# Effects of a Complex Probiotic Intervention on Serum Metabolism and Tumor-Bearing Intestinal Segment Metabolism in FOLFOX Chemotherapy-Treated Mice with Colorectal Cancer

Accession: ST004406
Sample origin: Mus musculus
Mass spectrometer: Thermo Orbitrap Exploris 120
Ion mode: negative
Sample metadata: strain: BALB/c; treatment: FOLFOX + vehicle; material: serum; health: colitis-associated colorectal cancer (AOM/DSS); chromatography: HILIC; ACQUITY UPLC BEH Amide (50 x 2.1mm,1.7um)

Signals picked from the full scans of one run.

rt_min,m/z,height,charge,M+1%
0.93,535.975,1.1e5,-,-
0.93,374.980,9.6e4,-,-
0.93,789.610,9.0e4,-,-
0.94,617.271,6.7e5,1,37
0.94,297.982,6.4e5,-,-
0.94,618.953,2.0e5,-,-
0.94,629.044,2.0e5,-,-
0.94,602.979,1.9e5,-,-
0.94,393.029,1.6e5,-,-
0.94,422.980,1.2e5,-,-
0.94,362.104,1.1e5,-,-
0.94,296.926,8.4e4,-,-
0.94,182.988,8.1e4,-,-
0.96,424.086,5.6e5,1,28
0.96,197.015,4.6e5,-,-
0.96,440.059,3.4e5,-,-
0.96,87.013,2.4e5,-,-
0.96,149.027,2.4e5,-,-
0.96,896.527,2.1e5,-,-
0.96,171.052,1.9e5,-,-
0.96,519.004,1.8e5,-,-
0.96,186.055,1.7e5,-,-
0.96,197.104,1.6e5,-,-
0.96,573.069,1.5e5,-,-
0.96,295.007,1.4e5,-,-
0.96,226.047,1.3e5,-,-
0.96,490.983,1.1e5,-,-
0.97,337.075,9.8e5,1,14
0.97,577.372,3.0e5,-,-
0.97,71.050,2.2e5,-,-
0.97,1003.657,1.7e5,1,70
0.97,641.088,1.6e5,-,-
0.97,390.954,1.4e5,-,-
0.97,660.080,1.3e5,-,-
0.97,822.523,1.3e5,-,-
0.97,76.970,1.2e5,-,-
0.97,907.532,1.2e5,-,-
0.97,112.040,9.9e4,-,-
0.97,821.605,9.6e4,-,-
0.97,93.845,9.2e4,-,-
0.98,137.986,4.4e5,-,-
0.98,375.180,3.8e5,-,-
0.98,205.159,3.7e5,-,-
0.98,353.049,3.3e5,-,-
0.98,899.533,2.2e5,-,-
0.98,138.019,1.9e5,-,-
0.98,341.109,1.9e5,-,-
0.98,290.142,1.7e5,-,-
0.98,290.087,1.3e5,-,-
0.99,202.071,1.3e6,1,11
0.99,601.409,2.1e5,-,-
0.99,262.092,1.9e5,-,-
0.99,314.063,1.8e5,-,-
0.99,683.098,1.7e5,-,-
0.99,554.314,1.7e5,-,-
0.99,147.066,1.3e5,-,-
0.99,593.271,9.1e4,-,-
0.99,302.042,8.8e4,-,-
1.00,902.646,2.3e5,-,-
1.00,286.068,2.3e5,-,-
1.00,320.134,2.2e5,-,-
1.00,480.308,2.0e5,-,-
1.00,265.066,1.8e5,-,-
1.00,238.047,1.5e5,-,-
1.00,118.992,1.2e5,-,-
1.00,366.985,1.1e5,-,-
1.00,143.107,9.5e4,-,-
1.00,443.300,9.4e4,-,-
1.00,242.021,7.9e4,-,-
1.00,467.936,7.8e4,-,-
1.00,267.089,7.1e4,-,-
1.01,309.081,4.9e5,-,-
1.01,514.323,4.8e5,1,24
1.01,201.025,4.2e5,-,-
1.01,227.053,3.7e5,-,-
1.01,364.220,1.8e5,-,-
1.01,109.040,1.8e5,-,-
1.01,382.959,1.5e5,-,-
1.01,344.110,1.0e5,-,-
1.01,143.034,9.2e4,-,-
1.01,790.535,7.6e4,-,-
1.02,199.058,8.5e5,-,-
1.02,125.024,7.2e5,-,-
1.02,235.973,4.0e5,-,-
1.02,313.237,3.1e5,-,-
1.02,206.048,3.0e5,-,-
1.02,291.071,2.8e5,-,-
1.02,218.006,2.1e5,-,-
1.02,243.027,1.8e5,-,-
1.02,382.113,1.4e5,-,-
1.02,922.617,1.3e5,-,-
1.02,106.041,1.3e5,-,-
1.02,234.975,1.2e5,-,-
1.02,310.113,1.2e5,-,-
1.02,127.998,1.0e5,-,-
1.02,198.113,9.7e4,-,-
1.02,289.043,9.7e4,-,-
1.02,127.001,9.4e4,-,-
1.02,850.599,8.7e4,-,-
1.02,155.071,8.2e4,-,-
1.02,118.014,8.2e4,-,-
1.02,323.097,7.0e4,-,-
1.03,99.008,1.1e6,-,-
1.03,257.100,3.6e5,-,-
1.03,117.060,3.1e5,-,-
1.03,876.627,2.0e5,1,52
1.03,478.292,2.0e5,-,-
1.03,145.050,1.5e5,-,-
1.03,308.115,1.4e5,-,-
1.03,903.649,1.2e5,-,-
1.03,593.369,1.0e5,-,-
1.03,257.238,9.1e4,-,-
1.03,1001.641,8.6e4,-,-
1.03,602.412,8.6e4,-,-
1.03,950.601,8.2e4,-,-
1.03,975.617,7.7e4,-,-
1.03,963.635,7.3e4,-,-
1.03,224.004,6.2e4,-,-
1.04,308.097,6.7e5,1,12
1.04,117.051,3.1e5,-,-
1.04,202.032,2.2e5,-,-
1.04,275.044,1.6e5,-,-
1.04,273.073,1.4e5,-,-
1.04,223.019,1.3e5,-,-
1.04,179.037,1.2e5,-,-
1.04,242.069,1.1e5,-,-
1.04,383.093,9.9e4,-,-
1.04,867.595,7.2e4,-,-
1.06,363.217,7.2e5,-,-
1.06,295.102,7.0e5,1,12
1.06,137.035,2.9e5,-,-
1.06,240.035,1.6e5,-,-
1.06,168.033,1.5e5,-,-
1.06,927.609,8.2e4,-,-
1.06,364.050,7.0e4,-,-
1.07,159.029,4.0e5,-,-
1.07,143.991,1.6e5,-,-
1.07,337.235,1.4e5,-,-
1.07,112.999,1.1e5,-,-
1.07,870.675,1.1e5,-,-
1.07,441.248,1.1e5,-,-
1.07,232.924,8.9e4,-,-
1.07,236.991,8.1e4,-,-
1.07,923.682,8.1e4,-,-
1.07,942.580,6.3e4,-,-
1.08,217.002,1.5e6,-,-
1.08,156.990,1.1e6,-,-
1.08,871.687,5.4e5,1,55
1.08,177.022,3.0e5,-,-
1.08,253.071,1.7e5,-,-
1.08,163.061,1.6e5,-,-
1.08,229.143,1.5e5,-,-
1.08,429.284,1.4e5,-,-
1.08,205.035,1.2e5,-,-
1.08,191.001,1.2e5,-,-
1.08,144.030,1.1e5,-,-
1.08,763.593,1.1e5,-,-
1.08,134.047,1.1e5,-,-
1.08,114.019,9.9e4,-,-
1.08,205.028,9.8e4,-,-
1.08,895.644,9.1e4,-,-
1.08,231.977,8.8e4,-,-
1.08,337.118,6.4e4,-,-
1.08,155.020,6.4e4,-,-
1.09,146.965,9.9e5,-,-
1.09,299.097,7.6e5,-,-
1.09,405.284,3.5e5,-,-
1.09,835.593,3.1e5,1,57
1.09,891.658,2.8e5,1,59
1.09,212.040,2.4e5,-,-
1.09,433.316,1.8e5,-,-
1.09,167.034,1.7e5,-,-
1.09,431.300,1.4e5,-,-
1.09,251.058,1.1e5,-,-
1.09,162.055,1.0e5,-,-
1.09,158.988,1.0e5,-,-
1.09,947.643,8.6e4,-,-
1.10,865.640,1.6e6,1,44
1.10,867.656,1.3e6,1,48
1.10,863.625,7.0e5,1,57
1.10,135.066,4.8e5,-,-
1.10,119.034,3.9e5,-,-
1.10,511.253,3.8e5,-,-
1.10,162.939,1.7e5,-,-
1.10,239.076,1.7e5,-,-
1.10,175.014,1.6e5,-,-
1.10,195.087,1.3e5,-,-
1.10,552.244,9.4e4,-,-
1.10,539.248,9.4e4,-,-
1.10,165.055,9.3e4,-,-
1.10,223.081,8.1e4,-,-
1.10,116.035,7.0e4,-,-
1.10,909.546,6.6e4,-,-
1.10,201.112,5.9e4,-,-
1.11,361.124,5.5e5,-,-
1.11,325.064,3.9e5,-,-
1.11,331.077,2.5e5,-,-
1.11,154.036,1.8e5,-,-
1.11,476.277,1.7e5,-,-
1.11,553.227,1.2e5,-,-
